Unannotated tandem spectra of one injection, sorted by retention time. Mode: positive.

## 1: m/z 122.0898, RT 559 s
79.045 : 816
81.024 : 244
103.046 : 619
105.062 : 10000
106.072 : 375
122.089 : 2167

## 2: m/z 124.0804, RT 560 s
106.064 : 1091
124.081 : 10000

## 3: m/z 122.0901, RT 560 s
79.046 : 599
88.991 : 247
105.063 : 10000
106.066 : 262
113.006 : 240
122.090 : 2015

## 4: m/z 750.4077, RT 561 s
190.897 : 354
219.090 : 769
220.094 : 409
237.101 : 487
251.082 : 304
299.019 : 520
331.144 : 564
409.237 : 299
471.158 : 641
489.170 : 464
693.349 : 1305
694.355 : 365
695.355 : 526
709.381 : 10000
710.385 : 3872
711.379 : 4138
712.384 : 2450
713.385 : 420

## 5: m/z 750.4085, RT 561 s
173.129 : 276
190.902 : 280
219.090 : 725
237.103 : 293
331.144 : 560
333.061 : 222
471.145 : 472
489.168 : 246
653.320 : 331
693.348 : 1116
694.350 : 519
695.351 : 398
709.381 : 10000
710.384 : 4065
711.382 : 4153
712.386 : 1342
713.389 : 222
750.414 : 219

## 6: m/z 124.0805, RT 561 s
106.065 : 941
107.068 : 366
124.081 : 10000

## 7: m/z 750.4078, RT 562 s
147.114 : 224
191.140 : 219
219.092 : 406
331.141 : 351
333.070 : 419
471.152 : 408
693.349 : 760
694.351 : 231
695.353 : 393
696.355 : 260
709.381 : 10000
710.385 : 4609
711.383 : 4431
712.384 : 1051
750.406 : 245

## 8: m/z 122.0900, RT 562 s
94.055 : 253
105.063 : 10000
106.071 : 583
122.091 : 1350

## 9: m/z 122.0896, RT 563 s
79.047 : 490
95.044 : 213
105.062 : 10000
106.069 : 1022
122.088 : 3013

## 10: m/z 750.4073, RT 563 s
191.138 : 303
219.090 : 651
317.036 : 206
331.140 : 495
333.061 : 235
471.149 : 376
473.150 : 328
653.312 : 252
655.330 : 238
693.346 : 486
694.344 : 238
695.331 : 388
709.381 : 10000
710.386 : 4656
711.380 : 4453
712.382 : 2062
713.388 : 317
750.401 : 206

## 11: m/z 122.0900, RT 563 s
79.047 : 645
80.050 : 389
105.062 : 10000
106.067 : 926
122.091 : 2268

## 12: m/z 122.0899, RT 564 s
79.046 : 404
103.048 : 1187
105.063 : 10000
106.068 : 551
122.088 : 1958

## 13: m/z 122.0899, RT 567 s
79.045 : 563
103.046 : 590
105.062 : 10000
122.090 : 2510

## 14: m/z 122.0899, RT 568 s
79.046 : 310
94.054 : 280
105.062 : 10000
106.069 : 800
122.089 : 2300

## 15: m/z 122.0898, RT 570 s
103.045 : 233
105.062 : 10000
106.066 : 204
122.089 : 2893

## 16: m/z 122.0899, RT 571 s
103.046 : 869
105.063 : 10000
106.064 : 383
122.088 : 1589

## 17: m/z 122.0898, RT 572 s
79.045 : 490
103.047 : 852
105.062 : 10000
106.065 : 578
122.089 : 2086

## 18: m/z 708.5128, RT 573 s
252.053 : 280
327.075 : 2729
328.080 : 537
383.141 : 1775
384.141 : 448
439.200 : 4207
440.210 : 887
495.267 : 6675
496.270 : 1863
497.271 : 266
551.326 : 1810
552.346 : 253
607.393 : 2462
608.400 : 1154
663.453 : 10000
664.456 : 5000
665.457 : 612
708.509 : 1393

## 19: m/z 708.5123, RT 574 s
251.041 : 558
327.075 : 2180
328.080 : 573
363.170 : 552
383.138 : 1818
439.202 : 3738
440.207 : 1035
495.266 : 5640
496.267 : 2266
497.277 : 633
551.328 : 1959
552.328 : 733
607.394 : 2190
608.390 : 914
663.456 : 10000
664.459 : 4495
665.467 : 693
708.510 : 1261

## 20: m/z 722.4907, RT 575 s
251.044 : 491
307.109 : 210
327.074 : 990
383.140 : 733
439.204 : 1411
440.211 : 394
495.267 : 3057
496.269 : 825
551.328 : 930
607.392 : 2103
608.390 : 704
663.453 : 7295
664.458 : 3223
665.461 : 739
685.435 : 10000
686.441 : 2351

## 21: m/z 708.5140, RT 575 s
160.974 : 735
251.046 : 942
307.109 : 966
327.074 : 2000
383.138 : 1840
439.201 : 4207
495.266 : 6138
496.270 : 1403
551.327 : 2069
552.324 : 804
607.371 : 1265
608.391 : 2299
663.452 : 10000
663.681 : 759
664.462 : 4231
665.457 : 713
705.421 : 713
705.475 : 1632

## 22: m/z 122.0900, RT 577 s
79.044 : 644
103.950 : 234
105.062 : 10000
106.068 : 595
122.089 : 2156

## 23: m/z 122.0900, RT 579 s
79.024 : 207
103.048 : 454
105.062 : 10000
106.068 : 620
122.091 : 2067

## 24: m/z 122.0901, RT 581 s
77.031 : 217
94.056 : 266
103.951 : 207
105.063 : 10000
106.065 : 878
122.091 : 3442

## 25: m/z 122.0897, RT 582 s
77.034 : 359
95.052 : 275
105.063 : 10000
106.066 : 1077
122.091 : 2145

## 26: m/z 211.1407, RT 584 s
76.044 : 1168
86.089 : 934
98.053 : 2571
110.094 : 1309
111.111 : 1121
137.089 : 795
153.060 : 981
154.070 : 1075
164.064 : 1028
169.155 : 1121
211.140 : 10000

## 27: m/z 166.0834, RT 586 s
80.940 : 1013
105.062 : 460
120.073 : 10000
121.085 : 613
124.081 : 2515
125.076 : 1748
126.095 : 613
147.087 : 675
148.075 : 644
150.093 : 767

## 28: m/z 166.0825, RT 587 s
80.943 : 550
84.035 : 694
96.913 : 479
103.049 : 1292
107.061 : 550
111.088 : 431
120.074 : 10000
121.066 : 383
121.084 : 550
124.078 : 2822
126.058 : 431
134.114 : 909
139.116 : 479
147.088 : 502
149.055 : 526
149.131 : 742
166.080 : 3062

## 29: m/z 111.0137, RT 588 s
87.993 : 845
97.001 : 10000
97.124 : 1791
100.003 : 1858
100.941 : 946
101.003 : 1959
102.082 : 1047
106.008 : 4561
107.005 : 1250
109.010 : 1250

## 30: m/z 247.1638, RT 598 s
107.083 : 439
120.983 : 341
123.083 : 683
124.078 : 10000
125.089 : 975
135.965 : 634
148.077 : 1854
149.103 : 634
165.102 : 439
168.042 : 683
182.011 : 756
206.132 : 854
228.230 : 878
245.271 : 536
247.164 : 536

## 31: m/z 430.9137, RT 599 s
90.968 : 5669
156.973 : 208
158.958 : 5044
169.165 : 491
184.872 : 253
185.886 : 342
187.229 : 208
193.004 : 268
199.989 : 253
202.906 : 283
226.950 : 10000
227.951 : 491
252.860 : 744
294.936 : 506
296.912 : 446
297.986 : 387
428.415 : 283
429.171 : 268

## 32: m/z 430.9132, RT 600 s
90.969 : 4036
120.087 : 224
158.958 : 4292
159.959 : 276
162.997 : 379
184.886 : 483
217.130 : 207
226.949 : 10000
228.947 : 319
273.102 : 207
283.177 : 267
294.931 : 336
351.059 : 241
428.722 : 293
429.215 : 250

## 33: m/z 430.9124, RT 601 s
87.090 : 814
90.970 : 8901
127.048 : 1244
158.960 : 10000
159.962 : 1005
175.077 : 957
184.980 : 1005
195.973 : 1053
226.924 : 670
226.951 : 6553
229.953 : 1053
318.875 : 814
332.812 : 957
347.219 : 670
374.047 : 909
428.127 : 957
428.241 : 1244

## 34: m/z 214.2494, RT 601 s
81.036 : 733
121.083 : 867
149.939 : 833
190.029 : 1200
212.072 : 767
214.247 : 10000

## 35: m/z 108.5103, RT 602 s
74.923 : 216
77.989 : 748
85.998 : 325
86.996 : 10000
87.997 : 1199
90.939 : 280
95.003 : 478
96.002 : 7329
97.000 : 1669
104.010 : 234
105.009 : 938
106.007 : 1019
107.002 : 406

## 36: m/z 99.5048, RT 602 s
75.926 : 245
78.994 : 315
86.996 : 2622
87.996 : 4651
88.993 : 923
90.937 : 294
92.941 : 504
96.002 : 972
97.002 : 10000
97.087 : 245
97.999 : 1035

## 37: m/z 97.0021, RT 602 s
74.930 : 427
77.990 : 520
85.936 : 557
85.998 : 687
86.996 : 10000
87.996 : 241
95.004 : 631
97.000 : 204

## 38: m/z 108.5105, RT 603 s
77.990 : 1367
85.998 : 1231
86.996 : 10000
87.997 : 604
95.003 : 510
96.002 : 8574
97.002 : 830
99.006 : 301
105.006 : 956
106.008 : 529

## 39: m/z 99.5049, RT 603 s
74.927 : 364
78.990 : 401
83.991 : 253
86.996 : 4185
87.997 : 3779
88.995 : 345
90.939 : 776
92.938 : 238
96.002 : 2573
97.002 : 10000
97.999 : 1957

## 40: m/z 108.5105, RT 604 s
77.990 : 565
85.999 : 1201
86.996 : 10000
87.996 : 305
95.004 : 634
96.002 : 6934
97.003 : 489
98.005 : 482
105.006 : 934
106.009 : 295

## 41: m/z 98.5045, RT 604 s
77.000 : 298
77.989 : 488
86.954 : 232
86.996 : 10000
87.106 : 339
87.995 : 1720
88.013 : 438
88.994 : 927
90.941 : 1439
92.935 : 240
95.001 : 521
96.001 : 9951
97.002 : 5186

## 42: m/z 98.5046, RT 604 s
77.990 : 698
78.990 : 401
82.987 : 213
83.995 : 224
86.000 : 513
86.996 : 10000
87.995 : 1030
90.938 : 517
95.003 : 448
96.002 : 9629
97.002 : 2238

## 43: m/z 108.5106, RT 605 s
77.991 : 1047
85.999 : 1163
86.996 : 10000
87.997 : 201
95.003 : 610
96.002 : 8330
104.011 : 239
105.007 : 1058

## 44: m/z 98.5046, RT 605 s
77.989 : 562
82.987 : 379
85.997 : 376
86.996 : 9814
87.998 : 304
90.940 : 784
95.004 : 1039
96.002 : 10000
97.001 : 847

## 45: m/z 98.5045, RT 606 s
77.992 : 552
86.001 : 354
86.996 : 10000
87.996 : 412
90.940 : 495
95.004 : 542
96.001 : 8843
97.003 : 912

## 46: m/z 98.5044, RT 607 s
77.991 : 451
86.996 : 8442
90.939 : 728
95.003 : 246
96.002 : 10000
97.001 : 544

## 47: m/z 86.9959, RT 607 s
77.991 : 3906
86.997 : 10000

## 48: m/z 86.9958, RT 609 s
76.992 : 4000
86.996 : 10000

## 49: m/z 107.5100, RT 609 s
76.990 : 716
84.008 : 1088
85.999 : 8994
86.997 : 981
90.930 : 504
95.003 : 10000
96.002 : 1750
98.011 : 849
98.941 : 928
99.001 : 743
100.930 : 318
101.944 : 663
105.008 : 875

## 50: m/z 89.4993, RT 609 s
77.992 : 731
81.929 : 206
85.998 : 651
86.996 : 10000

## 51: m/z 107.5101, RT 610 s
76.992 : 1404
85.880 : 877
85.972 : 632
85.999 : 10000
86.106 : 1228
86.995 : 3369
88.923 : 1754
90.943 : 597
93.010 : 1053
95.001 : 2106
96.004 : 3650
98.005 : 807
105.004 : 807

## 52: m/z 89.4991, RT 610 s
76.990 : 209
77.989 : 786
85.999 : 647
86.996 : 10000

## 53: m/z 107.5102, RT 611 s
76.991 : 1070
77.989 : 861
85.997 : 10000
86.018 : 674
86.996 : 3604
87.114 : 837
87.997 : 488
88.925 : 814
89.931 : 372
93.014 : 558
95.005 : 8394
95.999 : 2837
97.002 : 605
97.944 : 1349
105.008 : 605

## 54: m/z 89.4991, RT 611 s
77.989 : 718
83.992 : 275
85.999 : 564
86.996 : 10000
87.994 : 308

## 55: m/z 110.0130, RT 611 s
77.990 : 774
85.998 : 352
86.996 : 10000
87.997 : 213
95.004 : 431
96.002 : 7949
97.003 : 446
99.006 : 815
99.940 : 210
105.008 : 740
106.007 : 216

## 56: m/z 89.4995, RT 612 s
76.993 : 256
77.989 : 654
85.999 : 685
86.996 : 10000

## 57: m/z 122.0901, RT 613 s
77.027 : 247
79.047 : 276
89.933 : 375
90.010 : 345
90.940 : 1718
99.942 : 1628
100.022 : 227
103.046 : 573
105.063 : 10000
106.066 : 345
108.010 : 474
113.956 : 2142
117.951 : 750
122.089 : 3357

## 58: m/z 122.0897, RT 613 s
79.914 : 293
90.937 : 721
97.946 : 394
99.941 : 1617
105.062 : 10000
106.066 : 972
112.965 : 385
113.957 : 1232
117.952 : 251
122.091 : 3262

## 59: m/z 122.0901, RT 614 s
79.045 : 1028
88.016 : 219
90.937 : 524
95.040 : 276
97.006 : 267
99.941 : 771
103.046 : 248
105.037 : 219
105.062 : 10000
106.069 : 352
108.956 : 210
113.956 : 2277
122.088 : 1619

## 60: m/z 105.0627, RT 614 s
79.043 : 906
81.027 : 344
89.940 : 272
98.935 : 290
103.046 : 1395
105.062 : 10000

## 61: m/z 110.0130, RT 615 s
77.990 : 1075
85.998 : 492
86.996 : 10000
95.005 : 277
96.002 : 7114
97.002 : 364
99.007 : 603
99.938 : 249
105.007 : 762

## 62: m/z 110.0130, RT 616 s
77.992 : 1083
85.998 : 667
86.996 : 10000
95.004 : 260
96.001 : 8242
97.002 : 482
98.004 : 263
99.005 : 566
105.007 : 892
106.008 : 294
110.012 : 329

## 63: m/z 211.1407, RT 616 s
84.950 : 973
85.032 : 542
86.088 : 1515
96.988 : 479
109.996 : 415
131.971 : 415
138.120 : 654
149.934 : 367
151.974 : 399
154.069 : 702
155.149 : 415
156.152 : 351
169.946 : 431
179.989 : 542
188.937 : 367
199.059 : 415
203.872 : 351
211.141 : 10000

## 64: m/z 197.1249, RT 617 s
84.952 : 535
99.945 : 584
100.067 : 632
111.073 : 730
124.107 : 1071
128.085 : 632
134.048 : 974
135.937 : 681
141.129 : 974
151.074 : 851
154.064 : 1703
156.973 : 779
172.973 : 754
174.976 : 1022
178.941 : 535
186.960 : 1362
190.990 : 706
197.125 : 10000

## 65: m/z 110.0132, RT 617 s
77.991 : 1029
85.998 : 477
86.996 : 10000
87.998 : 353
95.002 : 223
96.002 : 7378
97.002 : 353
99.005 : 464
105.008 : 892
106.007 : 277

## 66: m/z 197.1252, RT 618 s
98.048 : 782
117.927 : 945
124.107 : 1597
124.996 : 1042
129.967 : 847
140.948 : 880
147.051 : 912
149.953 : 912
154.961 : 749
157.995 : 1010
158.983 : 814
169.132 : 717
172.971 : 1302
173.965 : 717
175.999 : 912
178.960 : 717
181.068 : 717
197.127 : 10000

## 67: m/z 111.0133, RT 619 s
77.990 : 1221
79.006 : 340
86.996 : 10000
87.997 : 1216
88.993 : 402
96.001 : 5913
97.001 : 1768
97.998 : 448
99.007 : 1829
99.940 : 392
100.006 : 448
105.006 : 1056
106.009 : 1237
107.007 : 371
108.013 : 299

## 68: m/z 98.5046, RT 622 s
82.057 : 1036
83.085 : 679
85.999 : 1143
86.996 : 7070
90.938 : 893
96.001 : 10000
97.003 : 1357

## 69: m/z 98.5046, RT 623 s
86.997 : 5972
87.996 : 588
88.018 : 837
95.004 : 724
96.003 : 10000

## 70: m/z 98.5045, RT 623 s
76.990 : 397
77.990 : 465
82.988 : 408
86.995 : 10000
90.939 : 1021
95.002 : 420
96.002 : 5796
96.989 : 385

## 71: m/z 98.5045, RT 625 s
86.996 : 10000
94.930 : 588
96.002 : 2354
97.003 : 870

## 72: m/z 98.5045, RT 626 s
82.987 : 1142
85.998 : 1102
86.997 : 7793
90.942 : 2166
95.005 : 984
96.001 : 10000
96.999 : 1299

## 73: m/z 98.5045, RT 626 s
77.990 : 1732
85.999 : 1181
86.997 : 10000
87.995 : 1260
89.935 : 1456
90.939 : 1142
95.007 : 1575
96.001 : 5786
97.002 : 1024

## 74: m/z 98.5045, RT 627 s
77.934 : 754
81.928 : 1049
86.995 : 3870
87.997 : 1049
90.938 : 787
96.003 : 10000

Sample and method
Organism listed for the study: Homo sapiens
Instrument: maXis
Run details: extract: SPE, 100% methanol elution; medium: tryptic soy broth; setting: aerobic; material: culture supernatant; method: C18 reverse phase, positive ESI, maXis Impact HD; strain: Escherichia coli MS 119-7
Project: HMP cultures full set
Keywords: bacteria, cultures, gut
MassIVE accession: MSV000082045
